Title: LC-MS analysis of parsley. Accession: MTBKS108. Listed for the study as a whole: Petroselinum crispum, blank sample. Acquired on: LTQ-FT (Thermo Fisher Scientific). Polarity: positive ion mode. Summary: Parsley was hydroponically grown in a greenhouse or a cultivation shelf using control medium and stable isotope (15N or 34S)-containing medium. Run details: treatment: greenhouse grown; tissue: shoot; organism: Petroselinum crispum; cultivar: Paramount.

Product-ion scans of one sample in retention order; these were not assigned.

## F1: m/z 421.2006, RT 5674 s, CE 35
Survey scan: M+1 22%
• 163.0335 ... 11
• 177.0574 ... 15
• 187.1511 ... 10
• 201.1036 ... 13
• 217.0783 ... 10
• 219.0272 ... 10
• 229.1159 ... 13
• 233.0791 ... 15
• 245.0703 ... 60
• 247.1814 ... 22
• 261.1353 ... 15
• 299.1566 ... 26
• 319.1666 ... 16
• 337.2252 ... 23
• 363.2659 ... 6
• 385.2766 ... 6
• 393.2495 ... 13
• 403.3070 ... 100

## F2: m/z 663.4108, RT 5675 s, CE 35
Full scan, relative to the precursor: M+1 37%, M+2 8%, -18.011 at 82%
• 267.2357 ... 16
• 333.2424 ... 25
• 413.0240 ... 11
• 471.1952 ... 14
• 487.1897 ... 10
• 501.5932 ... 30
• 503.4670 ... 30
• 519.2112 ... 10
• 529.3471 ... 11
• 531.2919 ... 11
• 543.6416 ... 9
• 551.3441 ... 29
• 575.3190 ... 14
• 581.2268 ... 12
• 603.3677 ... 19
• 607.4449 ... 50
• 627.0997 ... 26
• 645.3284 ... 100

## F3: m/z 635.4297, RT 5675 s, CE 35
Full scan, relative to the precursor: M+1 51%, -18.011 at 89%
• 220.9286 ... 12
• 231.1374 ... 14
• 263.0029 ... 11
• 322.7940 ... 14
• 341.2358 ... 73
• 380.8568 ... 13
• 439.1382 ... 100
• 500.6662 ... 10
• 515.3352 ... 12
• 527.9346 ... 31
• 528.9467 ... 68
• 562.1827 ... 19
• 590.5272 ... 16
• 592.7228 ... 12
• 600.9851 ... 11
• 617.8459 ... 25
• 618.6604 ... 33
• 619.3146 ... 12

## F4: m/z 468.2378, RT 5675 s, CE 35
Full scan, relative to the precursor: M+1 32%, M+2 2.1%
• 243.3069 ... 35
• 253.1399 ... 21
• 281.1505 ... 28
• 305.0915 ... 40
• 311.2578 ... 26
• 321.1399 ... 19
• 325.3040 ... 29
• 327.0556 ... 25
• 351.3268 ... 36
• 353.3478 ... 17
• 369.0540 ... 34
• 381.3250 ... 18
• 382.0871 ... 22
• 409.3322 ... 59
• 410.8415 ... 25
• 432.9348 ... 19
• 450.8149 ... 57
• 451.5505 ... 100

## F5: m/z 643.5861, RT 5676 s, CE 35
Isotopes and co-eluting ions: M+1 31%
• 233.2742 ... 11
• 292.9912 ... 8
• 337.3333 ... 8
• 355.2303 ... 8
• 372.1725 ... 13
• 411.3394 ... 11
• 497.2919 ... 25
• 499.2691 ... 10
• 509.5507 ... 11
• 513.0118 ... 11
• 555.3065 ... 34
• 569.2717 ... 15
• 583.3611 ... 100
• 584.5754 ... 10
• 607.6133 ... 26
• 611.5002 ... 12
• 615.3426 ... 21
• 625.5241 ... 67

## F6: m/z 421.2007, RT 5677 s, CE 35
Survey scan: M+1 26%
• 162.9420 ... 10
• 176.9223 ... 18
• 187.1005 ... 7
• 200.9974 ... 10
• 217.0824 ... 9
• 219.1096 ... 13
• 229.1248 ... 10
• 233.0646 ... 14
• 245.0231 ... 51
• 247.0426 ... 21
• 260.9927 ... 12
• 299.0520 ... 25
• 317.2013 ... 7
• 319.1911 ... 11
• 337.2863 ... 22
• 385.1658 ... 7
• 393.3037 ... 9
• 403.1967 ... 100

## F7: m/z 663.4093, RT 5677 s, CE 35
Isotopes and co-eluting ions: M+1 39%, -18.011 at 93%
• 307.3465 ... 19
• 333.0689 ... 16
• 335.3752 ... 16
• 339.2292 ... 12
• 407.3065 ... 23
• 433.4687 ... 16
• 471.2674 ... 11
• 487.4737 ... 17
• 501.4719 ... 79
• 503.4477 ... 49
• 551.1439 ... 39
• 561.3182 ... 17
• 603.2390 ... 35
• 607.2333 ... 52
• 609.5380 ... 14
• 627.3149 ... 21
• 645.0085 ... 88
• 645.6270 ... 100

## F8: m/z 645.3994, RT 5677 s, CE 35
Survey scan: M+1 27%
• 255.2773 ... 10
• 263.2175 ... 10
• 269.1677 ... 14
• 307.2844 ... 11
• 323.3494 ... 18
• 341.1735 ... 25
• 359.3193 ... 14
• 377.3727 ... 13
• 395.3030 ... 11
• 415.2500 ... 23
• 433.2077 ... 30
• 501.2589 ... 15
• 541.5071 ... 9
• 571.2803 ... 10
• 585.3102 ... 17
• 591.4293 ... 12
• 609.3976 ... 59
• 627.3030 ... 100

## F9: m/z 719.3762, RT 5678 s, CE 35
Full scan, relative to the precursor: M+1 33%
• 245.0213 ... 21
• 327.2280 ... 21
• 342.3419 ... 36
• 359.4362 ... 24
• 475.5188 ... 100
• 490.3647 ... 22
• 507.1276 ... 70
• 527.3865 ... 28
• 555.1823 ... 29
• 584.4885 ... 34
• 589.3587 ... 25
• 601.5419 ... 22
• 602.2499 ... 23
• 659.3466 ... 30
• 660.5649 ... 28
• 682.9646 ... 18
• 700.6882 ... 61
• 701.3934 ... 44

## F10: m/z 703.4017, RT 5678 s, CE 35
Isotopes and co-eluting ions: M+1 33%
• 453.2635 ... 30
• 491.2472 ... 100

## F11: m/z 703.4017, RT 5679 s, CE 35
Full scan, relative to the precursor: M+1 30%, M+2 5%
• 453.2318 ... 24
• 491.2666 ... 100

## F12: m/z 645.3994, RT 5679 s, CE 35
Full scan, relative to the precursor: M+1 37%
• 249.2189 ... 9
• 269.1542 ... 16
• 273.2912 ... 8
• 307.3056 ... 10
• 323.2969 ... 14
• 339.2981 ... 12
• 341.3162 ... 24
• 359.1821 ... 25
• 395.1230 ... 22
• 415.3427 ... 21
• 433.2851 ... 41
• 501.2097 ... 10
• 517.4252 ... 9
• 569.4656 ... 10
• 571.0521 ... 12
• 585.2547 ... 10
• 609.3724 ... 42
• 627.3508 ... 100

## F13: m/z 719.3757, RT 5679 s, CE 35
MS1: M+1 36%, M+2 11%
• 313.0886 ... 22
• 371.2076 ... 25
• 417.1774 ... 27
• 475.4427 ... 30
• 491.3605 ... 32
• 507.3259 ... 100
• 515.5063 ... 24
• 527.5131 ... 21
• 531.3366 ... 26
• 537.3715 ... 35
• 559.3885 ... 36
• 603.2066 ... 28
• 658.9799 ... 33
• 661.5655 ... 28
• 673.8057 ... 22
• 683.5006 ... 48
• 700.4223 ... 36
• 701.4324 ... 69

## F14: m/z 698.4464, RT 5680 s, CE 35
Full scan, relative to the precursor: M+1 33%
• 271.2500 ... 7
• 309.1629 ... 15
• 410.2682 ... 6
• 451.4244 ... 7
• 501.5499 ... 15
• 502.4843 ... 18
• 503.3905 ... 100
• 521.5507 ... 6
• 570.0925 ... 7
• 595.4523 ... 6
• 611.3191 ... 6
• 626.4561 ... 7
• 643.1956 ... 8
• 647.3082 ... 68
• 664.9785 ... 43
• 665.7376 ... 32
• 681.6369 ... 19
• 682.8135 ... 8

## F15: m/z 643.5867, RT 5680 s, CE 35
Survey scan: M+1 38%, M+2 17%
• 194.1635 ... 19
• 309.2702 ... 21
• 403.4704 ... 14
• 475.1588 ... 10
• 497.1040 ... 17
• 555.3061 ... 37
• 565.2521 ... 11
• 567.1652 ... 11
• 569.4359 ... 15
• 583.3737 ... 100
• 584.3100 ... 42
• 585.4828 ... 11
• 607.2730 ... 14
• 611.3537 ... 14
• 615.3589 ... 33
• 625.2119 ... 100
• 625.9410 ... 49
• 626.7687 ... 14

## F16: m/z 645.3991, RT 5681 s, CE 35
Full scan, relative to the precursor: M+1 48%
• 249.2819 ... 10
• 269.2177 ... 28
• 277.2039 ... 9
• 323.3007 ... 10
• 339.1854 ... 26
• 341.3471 ... 24
• 359.2123 ... 30
• 377.0032 ... 9
• 395.2885 ... 17
• 415.3765 ... 30
• 433.2914 ... 39
• 501.2485 ... 10
• 533.5113 ... 15
• 571.2977 ... 15
• 585.3276 ... 17
• 591.5043 ... 13
• 609.3568 ... 45
• 627.2661 ... 100

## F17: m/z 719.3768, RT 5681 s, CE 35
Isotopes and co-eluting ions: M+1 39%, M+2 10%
• 245.2371 ... 22
• 397.3867 ... 30
• 401.0376 ... 20
• 445.2573 ... 19
• 475.5088 ... 42
• 507.2809 ... 100
• 521.3451 ... 23
• 577.3012 ... 29
• 589.5890 ... 36
• 603.8049 ... 22
• 605.2469 ... 21
• 653.5161 ... 19
• 659.4585 ... 64
• 661.5172 ... 44
• 675.1524 ... 20
• 685.5079 ... 22
• 687.2702 ... 33
• 701.0324 ... 87

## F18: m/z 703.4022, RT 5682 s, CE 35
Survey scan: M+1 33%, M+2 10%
• 453.3223 ... 24
• 491.3206 ... 100

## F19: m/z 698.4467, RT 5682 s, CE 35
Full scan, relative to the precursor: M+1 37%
• 390.4211 ... 6
• 400.2118 ... 6
• 415.2339 ... 6
• 433.0984 ... 7
• 436.1525 ... 5
• 500.9678 ... 16
• 501.6755 ... 14
• 502.4034 ... 27
• 503.4404 ... 84
• 599.3962 ... 6
• 641.5080 ... 11
• 645.3219 ... 5
• 646.4905 ... 7
• 647.3475 ... 100
• 665.0164 ... 21
• 665.6407 ... 16
• 681.8112 ... 20
• 682.7726 ... 22

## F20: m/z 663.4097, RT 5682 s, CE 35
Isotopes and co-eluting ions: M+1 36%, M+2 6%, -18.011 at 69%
• 334.1009 ... 10
• 342.1188 ... 10
• 435.2675 ... 11
• 470.8370 ... 17
• 472.3474 ... 11
• 501.5143 ... 15
• 502.3730 ... 42
• 503.4126 ... 19
• 504.5110 ... 10
• 544.3090 ... 19
• 552.3311 ... 13
• 571.2137 ... 10
• 604.1971 ... 18
• 608.1292 ... 19
• 610.4121 ... 26
• 628.5115 ... 28
• 645.5412 ... 19
• 646.5359 ... 100

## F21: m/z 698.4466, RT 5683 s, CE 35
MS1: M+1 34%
• 307.1976 ... 13
• 314.3088 ... 7
• 377.1465 ... 7
• 378.1522 ... 7
• 409.4878 ... 10
• 467.6569 ... 7
• 501.4214 ... 32
• 502.4686 ... 38
• 503.4144 ... 100
• 612.5243 ... 9
• 640.4650 ... 7
• 647.1745 ... 98
• 649.3810 ... 14
• 664.4236 ... 11
• 665.4230 ... 21
• 667.7480 ... 8
• 681.8740 ... 15
• 682.6218 ... 11

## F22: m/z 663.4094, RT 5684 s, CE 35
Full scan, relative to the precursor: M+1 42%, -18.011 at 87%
• 254.0526 ... 9
• 256.2217 ... 18
• 334.0598 ... 9
• 339.1151 ... 8
• 449.3481 ... 7
• 501.4164 ... 7
• 502.4197 ... 27
• 504.4269 ... 9
• 508.1901 ... 7
• 552.4413 ... 10
• 604.4035 ... 16
• 606.2988 ... 11
• 607.5139 ... 13
• 608.3123 ... 17
• 610.4877 ... 10
• 628.5250 ... 34
• 646.2880 ... 100
• 647.3514 ... 7

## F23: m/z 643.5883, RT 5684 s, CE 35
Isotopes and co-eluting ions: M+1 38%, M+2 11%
• 265.3019 ... 15
• 325.7275 ... 14
• 381.4283 ... 17
• 415.2174 ... 21
• 439.3179 ... 14
• 457.4736 ... 20
• 496.4553 ... 20
• 513.2554 ... 23
• 527.2429 ... 21
• 534.4214 ... 15
• 565.0886 ... 16
• 571.7847 ... 15
• 583.3720 ... 97
• 584.4559 ... 23
• 613.3381 ... 23
• 615.1211 ... 19
• 625.3364 ... 100
• 626.3971 ... 41

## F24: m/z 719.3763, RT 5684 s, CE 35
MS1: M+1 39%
• 236.9722 ... 13
• 296.0085 ... 15
• 469.0873 ... 22
• 498.0123 ... 13
• 505.3974 ... 13
• 507.2769 ... 60
• 533.2582 ... 18
• 555.2992 ... 19
• 574.2663 ... 15
• 615.8495 ... 14
• 631.4681 ... 47
• 644.9750 ... 44
• 659.5800 ... 33
• 661.5316 ... 26
• 684.6480 ... 22
• 685.6238 ... 14
• 701.9385 ... 100
• 702.9909 ... 66

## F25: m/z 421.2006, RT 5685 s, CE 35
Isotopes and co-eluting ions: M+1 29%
• 163.0448 ... 9
• 176.9878 ... 8
• 178.0641 ... 13
• 201.0840 ... 10
• 202.1833 ... 8
• 219.1799 ... 7
• 233.1401 ... 14
• 245.0700 ... 37
• 246.1626 ... 27
• 247.1471 ... 11
• 248.0247 ... 9
• 261.0053 ... 8
• 299.1636 ... 9
• 300.1022 ... 15
• 320.2993 ... 11
• 338.3021 ... 15
• 403.2466 ... 25
• 404.3016 ... 100

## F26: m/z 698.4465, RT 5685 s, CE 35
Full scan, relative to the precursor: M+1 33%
• 483.4503 ... 8
• 501.3715 ... 100
• 627.3388 ... 5
• 645.3270 ... 47
• 663.4714 ... 9

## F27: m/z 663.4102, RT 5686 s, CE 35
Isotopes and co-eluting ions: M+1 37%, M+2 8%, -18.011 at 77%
• 326.2077 ... 8
• 341.2581 ... 8
• 434.3298 ... 9
• 449.2796 ... 18
• 467.2209 ... 17
• 501.4725 ... 10
• 502.4454 ... 39
• 516.4377 ... 8
• 520.0591 ... 9
• 552.3547 ... 8
• 604.3980 ... 11
• 606.9913 ... 17
• 608.3959 ... 21
• 610.5510 ... 21
• 620.6948 ... 8
• 628.4435 ... 51
• 645.4031 ... 11
• 646.5150 ... 100

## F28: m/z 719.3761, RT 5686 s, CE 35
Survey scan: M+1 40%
• 346.3420 ... 12
• 387.3178 ... 14
• 403.4702 ... 13
• 423.2247 ... 11
• 462.1081 ... 11
• 469.1960 ... 58
• 507.2172 ... 100
• 508.2272 ... 17
• 516.2820 ... 11
• 538.3253 ... 29
• 576.1648 ... 18
• 631.7198 ... 21
• 633.8586 ... 13
• 660.3488 ... 16
• 661.7653 ... 34
• 662.5850 ... 34
• 701.6363 ... 28
• 702.5134 ... 63

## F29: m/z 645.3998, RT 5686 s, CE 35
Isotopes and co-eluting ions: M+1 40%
• 197.1587 ... 14
• 269.2903 ... 11
• 305.3033 ... 11
• 325.3099 ... 13
• 341.3372 ... 15
• 342.2678 ... 28
• 360.2537 ... 14
• 396.3574 ... 23
• 398.3762 ... 11
• 416.3406 ... 14
• 418.3845 ... 9
• 433.4063 ... 23
• 434.3715 ... 42
• 502.3967 ... 11
• 586.5419 ... 12
• 592.2870 ... 18
• 610.4116 ... 67
• 628.4930 ... 100

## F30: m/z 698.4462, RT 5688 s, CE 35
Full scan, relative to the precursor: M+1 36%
• 483.4781 ... 7
• 501.3494 ... 100
• 645.3141 ... 45
• 663.1661 ... 12

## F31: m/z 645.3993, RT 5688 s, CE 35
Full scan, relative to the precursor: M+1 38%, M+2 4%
• 214.9244 ... 9
• 270.1952 ... 9
• 323.2081 ... 9
• 324.0981 ... 15
• 327.2427 ... 11
• 341.1462 ... 19
• 342.1498 ... 24
• 360.4099 ... 15
• 395.2640 ... 14
• 396.3589 ... 12
• 416.3246 ... 18
• 433.5093 ... 14
• 434.4546 ... 25
• 502.3798 ... 10
• 572.3167 ... 12
• 592.4203 ... 13
• 610.4171 ... 52
• 628.4573 ... 100

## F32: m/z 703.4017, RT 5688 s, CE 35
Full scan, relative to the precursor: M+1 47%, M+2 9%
• 453.2812 ... 29
• 454.3719 ... 6
• 491.3084 ... 100
• 492.2954 ... 32
• 686.4459 ... 4

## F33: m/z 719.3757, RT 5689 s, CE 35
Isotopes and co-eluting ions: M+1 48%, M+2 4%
• 257.2990 ... 7
• 459.2953 ... 8
• 469.2455 ... 18
• 475.2702 ... 7
• 486.1573 ... 8
• 491.6800 ... 14
• 507.2647 ... 100
• 508.2994 ... 14
• 539.3815 ... 7
• 557.6322 ... 8
• 632.7611 ... 7
• 633.6007 ... 8
• 645.4699 ... 11
• 659.4730 ... 17
• 662.3598 ... 7
• 676.0893 ... 8
• 701.4630 ... 23
• 702.3142 ... 11

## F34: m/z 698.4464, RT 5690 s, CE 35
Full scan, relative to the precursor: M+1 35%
• 483.3179 ... 6
• 501.3521 ... 100
• 645.3359 ... 43
• 663.2327 ... 11

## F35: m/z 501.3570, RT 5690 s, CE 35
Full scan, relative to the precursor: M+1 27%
• 159.0612 ... 22
• 161.1148 ... 9
• 173.0024 ... 11
• 177.1711 ... 9
• 187.0282 ... 10
• 195.1515 ... 46
• 215.2331 ... 11
• 233.1400 ... 14
• 251.2841 ... 10
• 269.2686 ... 12
• 389.2483 ... 12
• 391.3426 ... 49
• 403.3844 ... 19
• 409.4006 ... 100
• 427.4385 ... 34
• 445.5387 ... 27
• 447.3829 ... 18
• 483.4682 ... 99

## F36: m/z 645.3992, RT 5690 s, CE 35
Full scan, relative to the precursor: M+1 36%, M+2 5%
• 270.2183 ... 9
• 295.1335 ... 7
• 306.3741 ... 7
• 324.2261 ... 8
• 341.2247 ... 13
• 342.2944 ... 19
• 359.3864 ... 7
• 360.2034 ... 7
• 396.3987 ... 10
• 398.3402 ... 10
• 415.3849 ... 10
• 416.2889 ... 8
• 433.5315 ... 10
• 434.4028 ... 18
• 502.5462 ... 7
• 610.4431 ... 35
• 627.7912 ... 23
• 628.4429 ... 100

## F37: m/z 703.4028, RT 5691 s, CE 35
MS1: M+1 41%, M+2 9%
• 453.3157 ... 27
• 454.3489 ... 7
• 491.2996 ... 100
• 492.3174 ... 28

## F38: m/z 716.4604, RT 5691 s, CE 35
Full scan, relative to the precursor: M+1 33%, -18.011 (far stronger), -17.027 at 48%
• 235.2490 ... 57
• 287.2837 ... 25
• 317.2078 ... 22
• 359.3978 ... 24
• 422.1234 ... 21
• 434.4939 ... 23
• 463.2392 ... 19
• 482.2368 ... 23
• 524.8501 ... 26
• 547.5115 ... 26
• 558.9433 ... 26
• 586.0905 ... 18
• 620.5278 ... 19
• 634.7864 ... 22
• 641.3493 ... 19
• 646.9833 ... 23
• 697.9322 ... 75
• 699.1326 ... 100

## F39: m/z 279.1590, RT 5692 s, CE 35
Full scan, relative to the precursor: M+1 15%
• 148.9735 ... 37
• 204.1692 ... 11
• 204.8752 ... 100
• 221.1149 ... 11
• 235.0965 ... 4
• 261.2176 ... 11

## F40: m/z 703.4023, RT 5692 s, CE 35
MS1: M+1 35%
• 453.2775 ... 26
• 454.2920 ... 6
• 491.2930 ... 100
• 492.3025 ... 28
• 686.5150 ... 4

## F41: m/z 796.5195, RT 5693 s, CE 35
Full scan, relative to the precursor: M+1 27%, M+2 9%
• 331.1654 ... 13
• 338.9944 ... 16
• 436.2544 ... 10
• 448.6921 ... 10
• 568.3505 ... 9
• 575.5961 ... 13
• 580.9677 ... 65
• 581.6234 ... 41
• 592.4056 ... 10
• 599.0397 ... 100
• 608.2340 ... 13
• 624.4171 ... 10
• 736.6074 ... 29
• 760.7867 ... 53
• 761.4833 ... 48
• 764.1722 ... 32
• 766.8129 ... 10
• 778.7709 ... 16

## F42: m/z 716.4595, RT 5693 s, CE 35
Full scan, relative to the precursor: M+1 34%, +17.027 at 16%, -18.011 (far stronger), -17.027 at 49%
• 295.2102 ... 25
• 355.2797 ... 30
• 361.4470 ... 33
• 464.2089 ... 29
• 466.4589 ... 33
• 495.1068 ... 41
• 498.9709 ... 28
• 581.1431 ... 31
• 586.4752 ... 100
• 590.3818 ... 36
• 645.0787 ... 26
• 651.2922 ... 28
• 657.4440 ... 59
• 663.2378 ... 27
• 670.2274 ... 49
• 673.2817 ... 26
• 697.8427 ... 52
• 699.1654 ... 69

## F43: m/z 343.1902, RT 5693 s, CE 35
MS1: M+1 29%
• 190.9968 ... 100
• 324.2544 ... 14
• 325.2819 ... 32

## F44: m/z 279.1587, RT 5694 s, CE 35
• 149.0394 ... 28
• 204.8063 ... 100
• 221.1663 ... 6
• 223.2439 ... 4
• 237.1436 ... 6
• 243.2206 ... 4
• 261.3033 ... 16

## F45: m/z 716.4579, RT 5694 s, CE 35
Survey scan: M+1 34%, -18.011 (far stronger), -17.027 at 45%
• 275.2997 ... 62
• 351.4126 ... 25
• 390.2620 ... 27
• 401.3030 ... 42
• 411.1138 ... 40
• 508.5940 ... 25
• 548.7050 ... 31
• 573.5533 ... 39
• 613.1259 ... 36
• 622.6805 ... 26
• 628.4377 ... 43
• 634.5204 ... 26
• 643.2510 ... 52
• 651.7686 ... 33
• 657.4280 ... 54
• 697.5181 ... 73
• 698.6335 ... 100
• 699.8087 ... 56

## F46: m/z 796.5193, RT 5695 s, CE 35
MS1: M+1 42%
• 417.2141 ... 16
• 443.2852 ... 16
• 457.0132 ... 15
• 473.5378 ... 15
• 475.3186 ... 18
• 480.5118 ... 17
• 489.5352 ... 17
• 525.3604 ... 28
• 563.2612 ... 17
• 574.4172 ... 19
• 581.5497 ... 100
• 598.8427 ... 68
• 599.5484 ... 63
• 738.2636 ... 18
• 750.5302 ... 22
• 761.1084 ... 82
• 778.6572 ... 38
• 779.6031 ... 20

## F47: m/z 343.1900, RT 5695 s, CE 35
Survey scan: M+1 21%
• 190.9731 ... 100
• 324.2607 ... 17
• 325.2017 ... 44

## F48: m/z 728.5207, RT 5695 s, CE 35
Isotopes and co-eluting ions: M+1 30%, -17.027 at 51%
• 222.2184 ... 14
• 297.3286 ... 12
• 373.2095 ... 14
• 408.1622 ... 19
• 451.0230 ... 14
• 513.5327 ... 16
• 531.4626 ... 100
• 549.2769 ... 17
• 599.4449 ... 87
• 627.3330 ... 15
• 683.7131 ... 13
• 687.7569 ... 29
• 692.5652 ... 24
• 693.3356 ... 22
• 697.1741 ... 13
• 700.6895 ... 12
• 710.3196 ... 15
• 711.2130 ... 63

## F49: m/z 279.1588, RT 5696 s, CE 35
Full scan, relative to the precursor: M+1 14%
• 149.0500 ... 30
• 204.0739 ... 8
• 204.8989 ... 100
• 221.2417 ... 7
• 243.1967 ... 5
• 261.0830 ... 14

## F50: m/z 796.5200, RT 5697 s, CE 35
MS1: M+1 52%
• 310.9423 ... 12
• 394.9799 ... 12
• 425.7131 ... 10
• 435.3543 ... 11
• 528.8406 ... 11
• 581.4727 ... 74
• 599.3683 ... 100
• 619.0666 ... 14
• 621.8665 ... 12
• 631.2996 ... 13
• 634.6371 ... 12
• 707.3217 ... 10
• 738.4579 ... 13
• 750.2072 ... 15
• 760.4611 ... 31
• 761.1747 ... 46
• 778.2818 ... 20
• 779.5858 ... 12

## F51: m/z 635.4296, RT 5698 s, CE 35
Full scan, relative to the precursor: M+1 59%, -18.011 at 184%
• 321.1826 ... 21
• 335.3130 ... 16
• 431.1361 ... 28
• 438.5216 ... 22
• 449.5485 ... 17
• 461.3787 ... 49
• 481.4437 ... 18
• 521.2593 ... 31
• 547.2739 ... 16
• 551.1347 ... 16
• 553.6847 ... 20
• 573.8842 ... 16
• 575.3234 ... 39
• 577.4397 ... 38
• 589.0925 ... 29
• 598.7825 ... 27
• 617.3826 ... 100
• 618.3672 ... 82

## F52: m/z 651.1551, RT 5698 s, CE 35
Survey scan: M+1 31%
• 270.9930 ... 100
• 433.0984 ... 7
• 519.1094 ... 67
• 565.0461 ... 7
• 633.2795 ... 5

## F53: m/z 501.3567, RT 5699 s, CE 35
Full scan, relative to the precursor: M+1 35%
• 159.1223 ... 10
• 160.0013 ... 8
• 169.0222 ... 7
• 195.1513 ... 9
• 196.1981 ... 7
• 213.0378 ... 6
• 215.2055 ... 6
• 234.2049 ... 11
• 316.1911 ... 6
• 391.8137 ... 8
• 404.3452 ... 6
• 409.3577 ... 10
• 410.4586 ... 78
• 428.3738 ... 14
• 446.4074 ... 21
• 448.5024 ... 7
• 466.3259 ... 16
• 484.4312 ... 100

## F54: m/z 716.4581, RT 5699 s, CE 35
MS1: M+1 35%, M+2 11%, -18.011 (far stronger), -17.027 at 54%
• 247.1685 ... 31
• 266.8690 ... 30
• 310.3403 ... 50
• 420.9698 ... 65
• 453.3481 ... 68
• 473.3973 ... 29
• 491.3499 ... 31
• 529.7089 ... 37
• 548.6136 ... 39
• 583.4352 ... 32
• 603.2620 ... 57
• 620.6152 ... 35
• 641.2404 ... 47
• 657.0742 ... 89
• 659.7071 ... 76
• 698.4880 ... 31
• 699.3885 ... 95
• 700.4123 ... 100

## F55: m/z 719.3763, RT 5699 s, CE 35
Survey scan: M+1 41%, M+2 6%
• 453.3116 ... 6
• 471.3660 ... 12
• 491.3552 ... 33
• 507.1591 ... 5
• 508.3414 ... 9
• 509.3029 ... 10
• 661.4026 ... 6
• 662.9394 ... 6
• 702.7697 ... 14
• 703.5683 ... 100

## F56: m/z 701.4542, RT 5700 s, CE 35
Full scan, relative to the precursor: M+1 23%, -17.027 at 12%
• 269.2007 ... 36
• 393.0048 ... 35
• 397.3802 ... 46
• 410.9236 ... 60
• 468.8782 ... 36
• 487.0759 ... 78
• 495.3208 ... 51
• 503.3620 ... 88
• 504.3570 ... 100
• 527.4493 ... 34
• 534.5118 ... 35
• 535.5532 ... 66
• 601.3378 ... 47
• 639.5812 ... 40
• 643.6249 ... 44
• 655.1539 ... 66
• 657.3280 ... 38
• 683.1596 ... 74

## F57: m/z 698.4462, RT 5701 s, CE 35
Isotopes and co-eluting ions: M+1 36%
• 427.9964 ... 7
• 483.6891 ... 9
• 501.2681 ... 100
• 502.4063 ... 71
• 567.1700 ... 5
• 597.3080 ... 6
• 627.6172 ... 4
• 637.4846 ... 5
• 639.3223 ... 8
• 644.7872 ... 12
• 645.4575 ... 56
• 646.4194 ... 59
• 663.4590 ... 19
• 664.2847 ... 25
• 680.7397 ... 8

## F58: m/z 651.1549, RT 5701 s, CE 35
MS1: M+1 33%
• 271.0644 ... 100
• 433.0950 ... 5
• 519.0715 ... 64
• 565.0231 ... 5

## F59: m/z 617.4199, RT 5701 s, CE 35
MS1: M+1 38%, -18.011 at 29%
• 221.1490 ... 8
• 225.1398 ... 11
• 233.2858 ... 9
• 236.7915 ... 6
• 275.2804 ... 6
• 299.1921 ... 8
• 331.2359 ... 9
• 355.2857 ... 17
• 371.1443 ... 6
• 377.2523 ... 15
• 379.1611 ... 9
• 431.4167 ... 27
• 471.3077 ... 11
• 557.3642 ... 10
• 559.3742 ... 34
• 581.4780 ... 20
• 598.5195 ... 7
• 599.3710 ... 100

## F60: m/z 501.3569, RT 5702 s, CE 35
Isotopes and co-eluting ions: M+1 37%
• 159.0857 ... 7
• 173.1919 ... 9
• 177.1108 ... 8
• 195.1774 ... 28
• 196.2316 ... 10
• 270.2347 ... 7
• 392.3451 ... 25
• 404.1460 ... 8
• 409.3893 ... 14
• 410.3660 ... 100
• 411.2297 ... 8
• 428.4447 ... 24
• 446.0383 ... 13
• 448.4508 ... 9
• 456.2852 ... 8
• 466.2599 ... 15
• 484.2792 ... 85
• 485.0824 ... 7

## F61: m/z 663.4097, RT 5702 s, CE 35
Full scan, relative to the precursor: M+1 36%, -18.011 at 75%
• 267.1776 ... 10
• 310.3276 ... 8
• 439.3481 ... 8
• 475.4110 ... 8
• 501.4049 ... 12
• 503.5161 ... 40
• 521.5330 ... 11
• 531.4951 ... 10
• 536.2667 ... 10
• 545.5905 ... 10
• 565.3329 ... 8
• 583.3608 ... 9
• 591.5135 ... 14
• 605.3757 ... 14
• 611.3978 ... 9
• 629.2958 ... 14
• 633.4870 ... 17
• 647.3043 ... 100

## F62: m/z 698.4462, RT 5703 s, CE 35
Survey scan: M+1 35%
• 309.2565 ... 6
• 403.1959 ... 9
• 483.3755 ... 6
• 484.5039 ... 5
• 501.3542 ... 83
• 502.4384 ... 100
• 610.4225 ... 7
• 645.3505 ... 78
• 646.3826 ... 65
• 663.1380 ... 15
• 663.8140 ... 11
• 664.5466 ... 16
• 680.4393 ... 5
• 681.4520 ... 6

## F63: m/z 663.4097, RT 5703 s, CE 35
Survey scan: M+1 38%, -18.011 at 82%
• 310.1212 ... 21
• 324.3348 ... 19
• 342.3470 ... 12
• 351.4135 ... 12
• 361.2385 ... 13
• 399.2466 ... 14
• 431.0963 ... 18
• 467.3047 ... 19
• 501.4088 ... 24
• 502.5231 ... 21
• 503.4688 ... 15
• 535.5685 ... 14
• 549.3173 ... 16
• 576.4830 ... 18
• 621.3782 ... 26
• 629.2331 ... 49
• 646.5994 ... 40
• 647.5792 ... 100

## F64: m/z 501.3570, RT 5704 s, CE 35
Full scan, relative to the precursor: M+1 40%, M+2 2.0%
• 159.1135 ... 13
• 195.1249 ... 25
• 216.1451 ... 8
• 226.2723 ... 7
• 238.2943 ... 6
• 240.0978 ... 9
• 270.1654 ... 7
• 390.4107 ... 9
• 392.1942 ... 40
• 404.3554 ... 6
• 409.4059 ... 9
• 410.4341 ... 91
• 427.4784 ... 7
• 428.4370 ... 13
• 444.4094 ... 7
• 446.2624 ... 16
• 466.5318 ... 12
• 484.4138 ... 100

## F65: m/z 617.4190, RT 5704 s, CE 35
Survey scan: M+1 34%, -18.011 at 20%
• 211.1067 ... 6
• 220.9458 ... 8
• 246.9935 ... 9
• 285.0473 ... 9
• 329.3932 ... 6
• 355.2688 ... 9
• 364.8076 ... 8
• 391.3441 ... 7
• 413.3186 ... 8
• 431.3683 ... 27
• 497.4860 ... 7
• 511.5062 ... 7
• 555.4734 ... 9
• 557.3799 ... 12
• 559.2141 ... 10
• 571.4514 ... 7
• 581.4828 ... 8
• 599.4370 ... 100

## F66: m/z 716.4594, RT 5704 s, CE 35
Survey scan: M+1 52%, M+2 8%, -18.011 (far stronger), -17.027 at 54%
• 231.2550 ... 30
• 281.1318 ... 38
• 327.2585 ... 33
• 369.3250 ... 21
• 413.3799 ... 35
• 495.2345 ... 25
• 513.2616 ... 44
• 515.5665 ... 27
• 517.5414 ... 40
• 529.3077 ... 42
• 535.4341 ... 22
• 559.3734 ... 34
• 586.5457 ... 27
• 587.4627 ... 36
• 627.3471 ... 21
• 629.6291 ... 69
• 698.8934 ... 100
• 699.6601 ... 75

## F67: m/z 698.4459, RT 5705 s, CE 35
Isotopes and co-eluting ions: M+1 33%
• 269.2549 ... 4
• 319.3167 ... 4
• 409.3748 ... 10
• 483.4651 ... 6
• 501.3796 ... 77
• 502.3719 ... 73
• 519.9001 ... 5
• 541.3732 ... 4
• 626.9957 ... 6
• 628.2762 ... 7
• 639.2875 ... 6
• 645.3102 ... 100
• 646.4462 ... 68
• 663.2625 ... 30
• 664.2294 ... 21
• 666.5872 ... 4
• 680.3547 ... 5
• 681.3532 ... 8

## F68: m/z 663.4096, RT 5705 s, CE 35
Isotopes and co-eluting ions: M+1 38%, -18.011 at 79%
• 341.3219 ... 12
• 395.3269 ... 11
• 417.3889 ... 11
• 421.3091 ... 14
• 461.5327 ... 10
• 468.2939 ... 10
• 479.5374 ... 12
• 502.5421 ... 17
• 503.4594 ... 36
• 535.2313 ... 18
• 552.1674 ... 12
• 553.2055 ... 20
• 591.0665 ... 10
• 605.1070 ... 31
• 607.4607 ... 16
• 629.3496 ... 18
• 646.7312 ... 27
• 647.3902 ... 100

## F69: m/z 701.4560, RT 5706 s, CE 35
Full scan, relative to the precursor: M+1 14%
• 287.1714 ... 45
• 432.4294 ... 62
• 433.4843 ... 36
• 469.2114 ... 87
• 485.5884 ... 28
• 493.2715 ... 20
• 504.0930 ... 28
• 539.7882 ... 21
• 543.5359 ... 30
• 559.5827 ... 21
• 583.2197 ... 39
• 585.6070 ... 32
• 612.8852 ... 18
• 641.2261 ... 25
• 643.6165 ... 36
• 648.2668 ... 34
• 682.8045 ... 100
• 683.8749 ... 49

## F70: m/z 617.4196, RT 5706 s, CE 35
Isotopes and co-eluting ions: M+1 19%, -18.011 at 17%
• 221.1778 ... 13
• 233.1617 ... 10
• 247.2628 ... 11
• 279.0282 ... 8
• 287.1363 ... 8
• 289.3262 ... 11
• 313.2771 ... 8
• 377.2067 ... 10
• 391.1071 ... 10
• 431.4432 ... 30
• 525.2736 ... 12
• 529.5453 ... 8
• 541.2558 ... 8
• 542.9821 ... 11
• 557.4977 ... 10
• 559.5621 ... 16
• 581.5019 ... 33
• 599.5057 ... 100

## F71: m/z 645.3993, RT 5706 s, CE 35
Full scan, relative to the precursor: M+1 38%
• 270.1926 ... 9
• 341.3167 ... 11
• 342.2437 ... 10
• 343.1976 ... 13
• 359.3459 ... 11
• 361.2422 ... 8
• 397.2628 ... 12
• 417.3528 ... 11
• 435.3580 ... 12
• 519.5526 ... 8
• 535.3202 ... 10
• 555.6638 ... 8
• 585.6373 ... 13
• 591.4190 ... 25
• 593.2845 ... 10
• 611.4676 ... 38
• 629.3497 ... 100
• 630.2928 ... 16

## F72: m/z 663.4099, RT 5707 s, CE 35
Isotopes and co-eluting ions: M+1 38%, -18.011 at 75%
• 267.1745 ... 14
• 269.1544 ... 11
• 307.2336 ... 9
• 309.1396 ... 8
• 339.2887 ... 6
• 341.1393 ... 9
• 411.2995 ... 6
• 413.2892 ... 9
• 433.2625 ... 9
• 451.3611 ... 6
• 499.3267 ... 7
• 501.4722 ... 53
• 519.5089 ... 15
• 529.4136 ... 14
• 607.2436 ... 7
• 609.4238 ... 18
• 627.4893 ... 33
• 645.3660 ... 100

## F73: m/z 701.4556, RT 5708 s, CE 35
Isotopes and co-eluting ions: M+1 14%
• 286.3394 ... 30
• 292.0180 ... 28
• 292.8634 ... 69
• 311.2908 ... 30
• 323.2513 ... 29
• 353.3633 ... 42
• 355.1850 ... 45
• 364.0952 ... 64
• 469.4515 ... 27
• 487.3850 ... 58
• 499.4017 ... 34
• 504.2605 ... 100
• 569.1741 ... 39
• 613.2537 ... 34
• 632.1461 ... 50
• 641.6185 ... 54
• 657.5623 ... 30
• 682.8350 ... 56

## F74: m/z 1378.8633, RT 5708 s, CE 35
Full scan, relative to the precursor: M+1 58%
• 1301.6444 ... 100
• 1360.6230 ... 60
